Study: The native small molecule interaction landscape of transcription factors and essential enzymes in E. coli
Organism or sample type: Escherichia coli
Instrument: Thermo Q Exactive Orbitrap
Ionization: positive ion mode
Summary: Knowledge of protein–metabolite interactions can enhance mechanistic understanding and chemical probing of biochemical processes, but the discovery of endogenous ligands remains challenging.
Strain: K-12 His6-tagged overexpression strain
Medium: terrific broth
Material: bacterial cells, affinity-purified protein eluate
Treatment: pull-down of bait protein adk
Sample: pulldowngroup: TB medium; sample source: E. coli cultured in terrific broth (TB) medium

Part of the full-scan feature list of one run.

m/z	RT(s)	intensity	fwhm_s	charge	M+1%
140.104	548	1.4e6	6	-	-
128.143	548	3.5e5	30	-	-
118.225	549	3.4e5	45	-	-
285.172	549	2.8e5	10	-	-
235.144	550	1.1e6	9	-	-
752.545	550	3.9e5	5	-	-
576.447	553	6.4e5	32	-	-
121.130	553	2.4e5	7	-	-
1377.092	553	2.3e5	47	-	-
235.336	554	1.3e6	17	-	-
548.416	555	7.7e5	56	-	-
118.077	555	2.0e5	9	-	-
156.078	556	1.7e6	9	-	-
140.104	556	1.6e6	7	-	-
304.299	560	2.7e5	10	-	-
118.156	561	2.0e6	10	-	-
487.392	561	2.3e5	8	-	-
544.457	561	2.2e5	20	-	-
307.258	562	2.9e5	9	-	-
118.090	563	1.2e6	8	-	-
161.136	563	3.8e5	27	-	-
471.410	563	2.6e5	22	-	-
241.231	563	2.4e5	12	-	-
118.092	564	3.3e5	12	-	-
518.406	568	2.5e5	12	-	-
222.148	569	3.0e5	21	-	-
487.404	569	3.0e5	16	-	-
118.020	570	2.9e5	13	-	-
118.156	571	1.7e6	12	-	-
1293.889	571	3.0e5	10	-	-
121.130	572	3.0e5	16	-	-
249.253	573	2.8e5	8	-	-
307.258	576	2.5e5	21	-	-
301.214	576	2.2e5	9	-	-
118.096	579	3.5e5	13	-	-
118.087	580	1.3e6	10	-	-
1278.908	582	1.0e6	12	1	88
313.320	582	9.9e5	13	1	32
1294.904	583	1.5e6	13	1	90
504.390	584	1.7e5	9	-	-
156.078	585	1.4e6	5	-	-
222.148	585	2.4e5	12	-	-
118.152	587	2.4e5	9	-	-
487.392	588	3.5e5	16	-	-
166.086	590	3.7e5	24	-	-
249.253	595	3.1e5	14	-	-
156.078	597	1.5e6	7	-	-
